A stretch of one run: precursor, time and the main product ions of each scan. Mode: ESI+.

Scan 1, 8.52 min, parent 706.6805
strong (>30%): 706.680 370.355 369.351
medium (5-30%): 689.577 688.564 671.571 371.380 371.360 320.233 319.226 301.208 59.063
weak (<5%): 689.595 647.544 630.603 370.932 370.383 338.236 337.230 336.223 302.224 261.255 259.244 258.228 250.259 248.247 215.176 203.180 189.163 175.145 161.129 147.115 135.113

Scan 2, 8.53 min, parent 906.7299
strong (>30%): 871.725 747.600 615.490
medium (5-30%): 889.697 853.719 757.626 746.602 614.484 613.484 597.479 591.484 590.487 589.478 577.510 576.507 575.502 491.364 490.360 277.217
weak (<5%): 843.738 771.633 617.509 611.461 609.443 595.472 588.471 489.357 278.222

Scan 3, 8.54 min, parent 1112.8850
strong (>30%): 1112.874 722.604 687.570 369.351
medium (5-30%): 1095.711 669.562 319.226 301.215
weak (<5%): 1039.657 705.576 391.285

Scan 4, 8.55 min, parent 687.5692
strong (>30%): 687.570 369.351
medium (5-30%): 669.558 319.228
weak (<5%): 301.218

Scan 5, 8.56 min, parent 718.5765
strong (>30%): 718.569 369.351
medium (5-30%): 701.549 683.535 333.205 315.194
weak (<5%): 161.134 147.117

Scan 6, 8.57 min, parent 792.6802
strong (>30%): 792.674
medium (5-30%): 603.533 519.402 493.388 491.372 88.114
weak (<5%): 775.644 577.517 495.405 369.350

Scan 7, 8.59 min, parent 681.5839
strong (>30%): 681.594 664.453 370.356 369.354
medium (5-30%): 664.573 608.399 552.352 552.321 551.331 496.270 295.221 243.217
weak (<5%): 664.606 663.538 607.387 495.260 411.997 296.226 257.232 203.183 173.127 135.120

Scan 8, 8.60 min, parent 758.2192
strong (>30%): 758.219
medium (5-30%): 503.106 429.089 415.036 355.069 341.017 281.051
weak (<5%): 359.030 326.965 299.063 295.103 266.995 225.044 221.084 207.031 184.074 149.046 147.064

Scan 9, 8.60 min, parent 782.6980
strong (>30%): 369.349 184.075 102.129
medium (5-30%): 780.186 780.155 765.630 747.652 747.622 747.568 746.600 723.474 647.548 607.566 605.547 579.535 577.516 565.443 551.539 481.391 481.358 397.383 371.359 370.339 367.338 351.191 88.114
weak (<5%): 565.482 551.494 537.471 523.485 509.385 482.391 397.355 369.187 347.236

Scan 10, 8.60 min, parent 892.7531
strong (>30%): 892.746
medium (5-30%): 875.711 857.712 733.598 615.499 601.483 589.481 575.462 563.505
weak (<5%): 889.854 874.749 856.709 839.734 839.702 833.608 757.623 743.616 709.613 619.447 617.493 601.515 595.464 595.433 593.461 587.467 561.444 559.415 549.475 533.391 491.392 491.374 477.356 369.349 299.249 277.211 259.212

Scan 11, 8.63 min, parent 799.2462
strong (>30%): 799.250
medium (5-30%): 392.287 391.281 149.023 59.063
weak (<5%): 764.658 717.575 702.526 545.461 466.342 370.353 369.364 280.157 279.155 262.148 261.149 184.072 167.042 167.032 114.135 113.132

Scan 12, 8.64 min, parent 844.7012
strong (>30%): 844.690 827.668
medium (5-30%): 786.614 577.523 547.432 545.416 184.073
weak (<5%): 826.681 809.674 809.630 645.456 603.520 589.403 579.529 575.506 573.463 571.423 533.455 517.387 407.201 407.181 369.351 351.135 299.140 243.077 219.176

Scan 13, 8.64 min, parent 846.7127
strong (>30%): 846.707 811.677
medium (5-30%): 829.671 788.588 786.575 786.537 759.565 703.576 579.527 578.517 569.451 555.439 456.453 369.348 184.079
weak (<5%): 829.719 793.646 786.633 727.513 604.543 603.540 589.488 573.441 573.401 547.434 547.411 259.201 173.155

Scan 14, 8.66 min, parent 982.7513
strong (>30%): 947.737 929.752 603.529
medium (5-30%): 965.699 922.697 889.729 849.700 837.679 809.664 807.647 797.650 691.521 665.520 665.497 664.495 663.498 647.509 645.480 621.483 605.547 604.539 601.517 577.517 337.273
weak (<5%): 965.772 952.750 895.704 667.514 667.471 653.534 629.539 602.520 575.503 339.295 309.218 88.114

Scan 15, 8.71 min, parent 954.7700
strong (>30%): 954.765
medium (5-30%): 919.730 901.725 603.532 601.517 577.516 575.502
weak (<5%): 937.740 936.749 769.602 767.612 681.499 663.493 657.503 655.488 639.495 637.480 635.470 633.498 625.522 619.464 599.510 576.507 339.288 337.276 307.207

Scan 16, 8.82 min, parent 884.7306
strong (>30%): 884.726 849.692
medium (5-30%): 867.701 593.458 587.465 575.503 573.486 569.454 549.485 547.468
weak (<5%): 613.480 599.503 589.482 567.440 257.188

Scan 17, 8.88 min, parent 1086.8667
strong (>30%): 1086.862 696.591 679.564 369.350
medium (5-30%): 311.220 293.211
weak (<5%): 391.283

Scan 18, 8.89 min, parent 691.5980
strong (>30%): 691.604 397.387
medium (5-30%): 673.586 564.447 295.227 161.129
weak (<5%): 673.686 547.432 370.352 277.223

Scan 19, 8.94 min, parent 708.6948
strong (>30%): 708.694
medium (5-30%): 369.347 368.340 59.064
weak (<5%): 691.730 673.593 650.638 632.634 632.615 603.529 575.501 547.463 463.371 435.350 411.367 411.346 409.332 397.385 386.346 381.349 372.384 372.357 371.358 370.363 367.340 311.271 302.214 264.271 219.207 145.100 109.104 88.113

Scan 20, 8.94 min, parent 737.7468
strong (>30%): 737.747 88.114
medium (5-30%): 650.644 632.632 384.369 383.367
weak (<5%): 720.584 702.599 702.572 684.567 614.637 370.349 369.352 264.268

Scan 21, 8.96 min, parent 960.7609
strong (>30%): 960.755 925.724
medium (5-30%): 599.500
weak (<5%): 943.729 663.496 645.487 625.518 623.501 621.484 337.272 309.221

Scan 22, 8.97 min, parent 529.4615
strong (>30%): 529.459
medium (5-30%): 487.452 473.399 259.170 235.173 233.190 221.114 203.103 165.053 161.096
weak (<5%): 487.428 417.323 277.184 231.173 219.172 217.157 203.174 201.125 149.059 147.044 69.070

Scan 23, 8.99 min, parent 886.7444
strong (>30%): 886.744 851.708
medium (5-30%): 869.706 595.469 589.478 577.516 575.500 259.204
weak (<5%): 613.475 571.473 549.485

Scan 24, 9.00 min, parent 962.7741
strong (>30%): 962.762 927.735
medium (5-30%): 601.513 599.497
weak (<5%): 945.742 647.501 645.484 625.512 600.503

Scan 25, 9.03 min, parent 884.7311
strong (>30%): 884.728 867.703 611.464
medium (5-30%): 849.690 613.484 589.479 587.466 575.501 573.483 277.217
weak (<5%): 585.451 523.469

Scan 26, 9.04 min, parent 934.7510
strong (>30%): 917.719 899.755
medium (5-30%): 881.747 775.644 661.478 643.525 637.475 635.473 623.498 617.505 616.497 615.494 613.477 605.541 604.534 603.534 601.517 599.502 589.478 577.513 575.497 277.216
weak (<5%): 634.503 633.495 573.485 534.417 533.421 494.398 493.386 369.349

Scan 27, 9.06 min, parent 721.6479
strong (>30%): 370.353 369.350
medium (5-30%): 704.566 686.611 686.563 336.224 335.219 317.208 59.063
weak (<5%): 318.215 147.117

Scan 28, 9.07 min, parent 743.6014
strong (>30%): 743.599
weak (<5%): 741.189 726.660 725.621 685.538 487.380 382.363 381.354 375.246 374.231 371.357 370.361 369.352 353.372 353.235 352.350 337.238 149.028 59.064

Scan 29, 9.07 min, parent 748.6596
strong (>30%): 731.595 397.381
medium (5-30%): 580.304 577.525 369.352 341.087 335.223 317.210 161.131 102.128 59.062
weak (<5%): 731.441 713.594 576.517 395.363 370.359 337.237 243.207 151.118

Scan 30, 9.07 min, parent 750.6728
strong (>30%): 750.667 709.372 397.382
medium (5-30%): 715.602 369.352 88.113
weak (<5%): 733.611 701.544 319.226

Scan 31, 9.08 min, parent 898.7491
strong (>30%): 881.727 863.706
medium (5-30%): 621.480 613.482 601.487 599.491 587.501 577.517 563.504 561.486 537.487 184.073
weak (<5%): 880.744 811.598 583.467 277.217

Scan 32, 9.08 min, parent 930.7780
strong (>30%): 930.774 631.489 603.531
medium (5-30%): 913.743 895.729 633.504 629.473 577.516 293.210

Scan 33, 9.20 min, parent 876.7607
strong (>30%): 876.754 841.724
medium (5-30%): 859.706 823.710 599.502 585.488 573.485 563.503 559.475 261.223
weak (<5%): 603.454

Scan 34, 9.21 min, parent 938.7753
strong (>30%): 938.775 903.741 601.518
medium (5-30%): 921.745 647.499 623.499 621.484 603.532 577.513 576.504 575.500

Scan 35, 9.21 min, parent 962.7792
strong (>30%): 962.777 927.740 601.516
medium (5-30%): 945.746 645.488
weak (<5%): 944.767 647.502 627.531 625.517 623.506 339.291 309.221 291.210

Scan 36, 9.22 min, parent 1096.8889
strong (>30%): 706.611 671.575 369.352
medium (5-30%): 1096.886 391.283 367.335 303.232

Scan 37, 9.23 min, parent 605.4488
strong (>30%): 605.457
medium (5-30%): 369.350
weak (<5%): 603.572 587.456 587.437 569.453 569.434 551.434 491.474 441.322 411.335 397.322 383.304 381.273 367.331 343.255 335.243 317.250 303.233 301.227 297.150 293.237 287.266 243.203 237.190 237.182 231.142 223.176 219.170 203.179 195.138 189.156 159.118 147.118 135.118 107.090

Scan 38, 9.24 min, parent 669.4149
strong (>30%): 369.353
medium (5-30%): 370.358 301.217
weak (<5%): 664.629 287.269 233.221 147.115

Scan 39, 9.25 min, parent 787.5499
strong (>30%): 359.189 341.178 184.073
medium (5-30%): 770.616 602.516 600.501 377.212 369.354 185.075
weak (<5%): 785.052 525.375 490.400 488.375 419.214 419.191 377.199 102.130

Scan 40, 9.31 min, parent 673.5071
strong (>30%): 371.359 370.354 369.349
medium (5-30%): 638.609 368.341 367.336 305.242 304.236 303.231 147.117
weak (<5%): 285.221 243.209 161.132 135.116

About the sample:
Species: Rattus norvegicus
Run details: genotype: high capacity runner; material: plasma; treatment: caloric restriction 40%; feeding state: Fed; time: 52 weeks of diet; method: reversed phase LC-QTOF
Title: Metabolomics Workbench ST000758 - GNPS - Effects of caloric restriction in HCR/LCR rats
Keywords: Metabolomics Workbench, ST000758, MS analysis
Repository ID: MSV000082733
